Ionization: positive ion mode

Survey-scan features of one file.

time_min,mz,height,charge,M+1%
0.85,472.863,3.9e1,-,-
0.85,285.013,3.4e1,-,-
0.86,298.999,3.9e1,-,-
0.86,217.018,3.2e1,-,-
0.87,203.054,5.9e1,-,-
0.91,102.053,2.7e1,-,-
0.92,885.249,5.1e1,-,-
0.92,115.038,3.5e1,-,-
0.92,184.073,3.1e1,-,-
0.93,146.094,5.6e1,-,-
0.93,1067.309,5.0e1,-,-
0.93,432.174,4.3e1,-,-
0.93,205.119,4.0e1,-,-
0.94,631.151,5.2e1,-,-
0.94,576.098,4.3e1,-,-
0.94,175.119,2.4e1,-,-
0.96,1201.215,4.3e1,-,-
0.96,396.038,4.0e1,-,-
0.96,553.058,2.6e1,-,-
0.97,169.014,5.6e1,-,-
0.97,565.057,2.3e1,-,-
0.98,607.091,3.2e1,-,-
0.99,490.179,3.8e1,-,-
0.99,174.890,2.9e1,-,-
0.99,489.180,2.3e1,-,-
0.99,1021.102,1.1e1,-,-
1.01,138.055,2.0e1,-,-
1.01,278.044,1.8e1,-,-
1.01,519.008,2.9e1,-,-
1.01,456.999,1.2e1,-,-
1.02,165.055,3.4e1,-,-
1.02,275.995,2.3e1,-,-
1.02,366.119,2.2e1,-,-
1.02,836.140,1.8e1,-,-
1.03,861.118,1.3e1,-,-
1.04,130.053,5.9e1,-,-
1.04,157.015,2.1e1,-,-
1.04,145.053,1.2e1,-,-
1.05,212.850,1.8e1,-,-
1.05,561.049,1.5e1,-,-
1.06,116.072,1.9e1,-,-
1.07,396.032,4.1e1,-,-
1.07,265.016,2.6e1,-,-
1.07,514.131,1.1e1,-,-
1.08,335.054,1.7e1,-,-
1.09,184.073,1.3e1,-,-
1.09,435.031,8.1e0,-,-
1.10,361.953,1.1e1,-,-
1.11,175.121,1.6e1,-,-
1.11,177.971,7.5e0,-,-
1.12,210.941,1.3e1,-,-
1.12,291.025,1.2e1,-,-
1.13,123.047,4.7e1,-,-
1.13,205.952,2.7e1,-,-
1.14,189.039,1.5e1,-,-
1.15,233.000,1.2e1,-,-
1.16,165.057,5.1e1,-,-
1.16,268.954,2.2e1,-,-
1.17,123.044,4.0e1,-,-
1.17,335.976,3.7e1,-,-
1.18,205.955,1.6e1,-,-
1.19,139.008,4.6e1,-,-
1.19,150.059,2.2e1,-,-
1.19,158.961,1.9e1,-,-
1.19,451.997,1.6e1,-,-
1.19,104.052,8.1e0,-,-
1.19,124.040,7.9e0,-,-
1.20,437.973,3.3e1,-,-
1.20,400.956,1.2e1,-,-
1.20,347.968,7.1e0,-,-
1.21,543.138,6.0e1,-,-
1.21,383.087,2.5e1,-,-
1.23,230.994,5.0e1,-,-
1.23,589.066,2.3e1,-,-
1.23,277.112,3.9e1,-,-
1.23,141.961,3.0e1,-,-
1.24,201.956,1.6e1,-,-
1.26,382.083,3.3e1,-,-
1.26,143.036,1.1e1,-,-
1.26,116.065,8.1e0,-,-
1.26,487.039,8.1e0,-,-
1.29,245.119,8.1e0,-,-
1.30,101.023,1.3e1,-,-
1.31,101.027,1.9e1,-,-
1.31,217.957,1.3e1,-,-
1.32,136.063,4.7e1,-,-
1.32,112.052,3.2e1,-,-
1.32,377.047,1.3e1,-,-
1.32,485.034,1.1e1,-,-
1.32,143.960,8.1e0,-,-
1.33,349.965,1.5e1,-,-
1.34,392.988,1.4e1,-,-
1.34,158.964,2.2e1,-,-
1.35,130.970,2.0e1,-,-
1.36,409.003,9.6e0,-,-
1.37,317.939,1.0e1,-,-
1.37,131.042,7.1e0,-,-
1.38,383.087,9.1e0,-,-
1.38,202.955,8.1e0,-,-
1.39,175.023,1.6e1,-,-
1.39,113.969,1.4e1,-,-
1.39,127.040,8.3e0,-,-
1.40,290.138,1.4e1,-,-
1.40,207.058,7.8e0,-,-
1.41,102.057,1.3e1,-,-
1.41,166.060,1.1e1,-,-
1.42,277.034,5.1e1,-,-
1.42,182.085,1.1e1,-,-
1.42,152.052,1.1e1,-,-
1.43,104.056,3.7e1,-,-
1.45,426.007,1.0e1,-,-
1.45,143.956,1.0e1,-,-
1.46,148.061,2.9e1,-,-
1.47,104.105,3.9e1,-,-
1.47,464.984,1.6e1,-,-
1.49,143.034,5.8e1,-,-
1.49,113.027,5.6e1,-,-
1.49,141.018,4.7e1,-,-
1.49,452.987,2.7e1,-,-
1.49,694.916,1.5e1,-,-
1.49,184.068,1.0e1,-,-
1.50,227.017,6.0e1,-,-
1.50,125.024,4.5e1,-,-
1.50,405.989,4.2e1,-,-
1.50,391.976,3.8e1,-,-
1.50,187.027,1.9e1,-,-
1.50,189.041,1.6e1,-,-
1.50,419.014,7.8e0,-,-
1.51,175.023,4.8e1,-,-
1.51,435.975,2.4e1,-,-
1.51,193.033,2.1e1,-,-
1.51,683.903,2.0e1,-,-
1.51,589.063,1.3e1,-,-
1.51,382.009,1.0e1,-,-
1.51,138.060,8.1e0,-,-
1.51,215.017,6.2e1,-,-
1.51,409.022,6.2e1,-,-
1.51,147.030,5.2e1,-,-
1.51,448.988,1.3e1,-,-
1.52,248.033,2.8e1,-,-
1.52,682.908,2.5e1,-,-
1.52,684.931,8.1e0,-,-
1.53,287.980,2.4e1,-,-
1.53,175.117,1.6e1,-,-
1.53,127.040,9.1e0,-,-
1.54,116.075,1.4e1,-,-
1.54,322.092,1.0e1,-,-
1.54,486.031,7.1e0,-,-
1.56,130.051,5.7e1,-,-
1.56,229.156,5.7e1,-,-
1.56,381.080,3.5e1,-,-
1.56,201.956,2.7e1,-,-
1.56,115.969,7.3e0,-,-
1.57,184.073,9.1e0,-,-
1.58,128.951,1.5e1,-,-
1.59,173.968,8.1e0,-,-
1.60,346.121,1.6e1,-,-
1.61,143.962,1.2e1,-,-
1.61,148.056,1.8e1,-,-
1.63,256.132,2.7e1,-,-
1.65,228.968,4.3e1,-,-
1.65,143.031,1.1e1,-,-
1.66,348.064,1.2e1,-,-
1.66,276.000,1.1e1,-,-
1.67,277.033,2.3e1,-,-
1.67,147.041,1.9e1,-,-
1.67,170.087,1.7e1,-,-
1.67,121.069,1.3e1,-,-
1.68,229.164,1.8e1,-,-
1.69,130.968,2.4e1,-,-
1.71,112.960,8.3e0,-,-
1.72,113.967,2.5e1,-,-
1.72,128.953,2.4e1,-,-
1.72,117.938,9.1e0,-,-
1.72,130.972,2.7e1,-,-
1.72,292.139,1.9e1,-,-
1.73,158.966,4.3e1,-,-
1.73,128.957,2.7e1,-,-
1.75,143.962,2.0e1,-,-
1.76,141.959,5.1e1,-,-
1.77,158.962,4.7e1,-,-
1.78,111.017,8.1e0,-,-
1.78,187.110,7.1e0,-,-
1.79,121.065,2.6e1,-,-
1.80,130.052,5.8e1,-,-
1.80,290.571,1.8e1,-,-
1.80,148.065,1.4e1,-,-
1.81,186.959,1.9e1,-,-
1.81,190.072,1.7e1,-,-
1.83,217.128,1.1e1,-,-
1.83,145.013,9.1e0,-,-
1.84,241.153,4.4e1,-,-
1.85,188.999,9.1e0,-,-
1.85,171.990,8.3e0,-,-
1.86,205.038,4.3e1,-,-
1.86,205.123,2.8e1,-,-
1.86,114.971,8.1e0,-,-
1.87,355.077,5.3e1,-,-
1.87,524.208,2.3e1,-,-
1.87,159.032,1.9e1,-,-
1.87,594.176,1.0e1,-,-
1.88,166.063,5.8e1,-,-
1.88,119.048,5.3e1,-,-
1.88,275.017,3.4e1,-,-
1.88,334.045,1.8e1,-,-
1.89,152.058,4.7e1,-,-
1.89,666.065,3.5e1,-,-
1.89,290.980,2.8e1,-,-
1.89,221.093,2.0e1,-,-
1.89,449.234,1.3e1,-,-
1.90,247.136,4.6e1,-,-
1.90,322.589,1.3e1,-,-
1.90,171.111,9.2e0,-,-
1.91,170.046,4.0e1,-,-
1.91,169.016,2.5e1,-,-
1.91,430.157,2.4e1,-,-
1.91,143.119,1.6e1,-,-
1.92,189.128,3.7e1,-,-
1.93,205.034,2.7e1,-,-
1.93,130.967,2.5e1,-,-
1.97,137.062,3.6e1,-,-
1.97,114.974,1.2e1,-,-
1.97,237.097,1.1e1,-,-
1.98,230.160,1.3e1,-,-
1.99,219.135,5.6e1,-,-
1.99,141.961,4.2e1,-,-
2.00,311.139,2.2e1,-,-
2.00,649.228,3.1e1,-,-
2.00,130.049,1.1e1,-,-
2.03,116.072,3.0e1,-,-
2.04,193.132,1.8e1,-,-
2.05,435.211,1.5e1,-,-
2.05,187.108,1.2e1,-,-
2.05,186.075,1.4e1,-,-
2.07,239.104,2.2e1,-,-
2.08,307.087,1.9e1,-,-
2.08,261.045,1.0e1,-,-
2.10,261.147,6.0e1,-,-
2.10,348.079,1.9e1,-,-
2.10,158.007,1.2e1,-,-
2.11,111.021,1.3e1,-,-
2.12,269.109,8.1e0,-,-
2.12,157.101,7.9e0,-,-
2.13,186.962,2.1e1,-,-
2.14,156.028,1.2e1,-,-
2.14,360.191,1.1e1,-,-
2.15,478.112,4.2e1,-,-
2.15,260.167,1.5e1,-,-
2.16,203.143,5.0e1,-,-
2.16,141.962,4.7e1,-,-
2.16,268.109,4.0e1,-,-
2.16,145.053,1.3e1,-,-
2.16,123.044,1.6e1,-,-
2.17,120.081,1.0e1,-,-
2.19,114.970,1.5e1,-,-
2.20,113.966,4.6e1,-,-
2.20,186.958,2.4e1,-,-
2.22,159.967,9.0e0,-,-
2.22,150.057,3.0e1,-,-
2.23,202.952,9.1e0,-,-
2.24,574.136,2.2e1,-,-
2.25,345.203,1.1e1,-,-
2.26,306.170,1.9e1,-,-
2.26,323.067,1.8e1,-,-
2.26,201.126,1.1e1,-,-
2.27,160.077,4.7e1,-,-
2.27,177.106,1.1e1,-,-
2.27,120.085,8.1e0,-,-
2.28,239.106,3.1e1,-,-
2.29,347.191,2.4e1,-,-
2.30,186.962,2.2e1,-,-
2.30,290.171,1.4e1,-,-
2.31,303.149,2.6e1,-,-
2.32,111.020,1.4e1,-,-
2.33,114.975,1.8e1,-,-
2.33,331.195,1.2e1,-,-
2.33,143.963,1.1e1,-,-
2.33,186.956,2.5e1,-,-
2.33,316.153,7.9e0,-,-
2.34,162.018,1.4e1,-,-
2.35,314.184,2.2e1,-,-
2.35,389.212,1.4e1,-,-
2.35,102.010,8.1e0,-,-
2.36,215.140,3.3e1,-,-
2.37,179.050,4.8e1,-,-
2.37,120.087,1.1e1,-,-
2.37,112.962,1.1e1,-,-
2.38,216.137,9.1e0,-,-
2.40,130.968,5.0e1,-,-
2.41,171.034,1.6e1,-,-
2.42,141.960,4.2e1,-,-
2.42,132.099,9.7e0,-,-
2.43,169.054,3.2e1,-,-
2.44,145.934,1.2e1,-,-
2.44,255.971,8.1e0,-,-
2.44,139.973,1.1e1,-,-
2.44,276.078,1.0e1,-,-
2.44,159.961,8.1e0,-,-
2.45,138.059,1.0e1,-,-
2.49,452.174,3.1e1,-,-
2.49,202.952,8.1e0,-,-
2.51,219.969,6.0e1,-,-
2.51,376.177,2.5e1,-,-
2.51,180.088,1.2e1,-,-
2.51,390.191,1.0e1,-,-
2.52,130.053,7.1e0,-,-
2.53,215.145,1.7e1,-,-
2.54,107.051,3.3e1,-,-
2.55,103.055,5.6e1,-,-
2.55,534.219,3.2e1,-,-
2.55,107.048,2.8e1,-,-
2.55,446.220,7.1e0,-,-
2.56,745.373,5.4e1,-,-
2.58,111.020,1.4e1,-,-
2.59,344.090,3.4e1,-,-
2.60,130.969,4.2e1,-,-
2.60,452.168,2.3e1,-,-
2.60,141.962,3.4e1,-,-
2.60,373.190,1.2e1,-,-
2.61,186.957,3.0e1,-,-
2.62,128.958,3.3e1,-,-
2.64,169.051,3.8e1,-,-
2.64,390.188,2.8e1,-,-
2.64,384.014,1.5e1,-,-
2.64,346.191,1.1e1,-,-
2.65,369.999,4.9e1,-,-
2.65,157.136,2.1e1,-,-
2.65,228.136,1.8e1,-,-
2.65,117.102,1.1e1,-,-
2.65,112.957,1.1e1,-,-
2.65,185.138,1.6e1,-,-
2.65,145.927,9.1e0,-,-
2.66,113.965,3.4e1,-,-
2.67,282.149,2.9e1,-,-
2.67,171.066,2.0e1,-,-
2.68,375.190,1.4e1,-,-
2.70,202.107,5.0e1,-,-
2.70,319.039,2.4e1,-,-
2.70,111.987,1.0e1,-,-
2.71,242.103,4.6e1,-,-
2.71,286.182,1.4e1,-,-
2.71,130.968,4.6e1,-,-
2.72,116.073,1.2e1,-,-
2.74,281.151,6.2e1,-,-
2.74,113.967,5.5e1,-,-
2.74,201.126,3.5e1,-,-
2.75,158.004,1.8e1,-,-
2.76,516.233,3.6e1,-,-
2.76,229.124,2.2e1,-,-
2.76,247.125,1.3e1,-,-
2.76,459.235,8.1e0,-,-
2.76,332.190,1.0e1,-,-
2.77,158.085,2.0e1,-,-
2.79,260.161,5.8e1,-,-
2.79,186.962,2.3e1,-,-
2.81,141.960,4.3e1,-,-
2.81,128.954,3.6e1,-,-
2.81,114.975,1.1e1,-,-
2.81,120.084,7.6e0,-,-
2.82,130.008,9.4e0,-,-
2.82,433.216,9.3e0,-,-
2.84,111.021,2.0e1,-,-
2.84,415.225,1.1e1,-,-
2.85,159.033,3.0e1,-,-
2.85,158.006,1.8e1,-,-
2.87,189.124,5.7e1,-,-
2.90,128.952,3.9e1,-,-
2.90,363.167,2.0e1,-,-
2.91,360.213,5.2e1,-,-
2.92,247.136,5.2e1,-,-
2.92,116.070,9.1e0,-,-
2.93,135.104,3.7e1,-,-
2.93,328.196,2.6e1,-,-
2.93,168.064,2.6e1,-,-
2.96,332.220,4.2e1,-,-
2.96,186.961,3.4e1,-,-
2.96,110.020,8.1e0,-,-
2.97,235.062,2.6e1,-,-
2.99,130.968,5.0e1,-,-
2.99,229.157,3.9e1,-,-
2.99,158.007,1.6e1,-,-
2.99,458.243,1.2e1,-,-
2.99,117.930,9.1e0,-,-
3.01,320.184,2.4e1,-,-
3.02,114.970,1.1e1,-,-
3.04,326.207,1.0e1,-,-
3.05,700.151,2.5e1,1,45
3.06,206.048,3.0e1,-,-
3.08,141.962,3.5e1,-,-
3.09,110.022,9.9e0,-,-
3.09,111.019,2.3e1,-,-
3.11,157.082,8.1e0,-,-
3.12,319.161,1.1e1,-,-
3.15,100.508,8.1e0,-,-
3.15,112.965,7.5e0,-,-
3.15,545.344,1.5e1,-,-
3.16,114.974,1.7e1,-,-
3.17,288.197,2.5e1,-,-
3.19,166.086,1.9e1,-,-
3.19,203.082,1.1e1,-,-
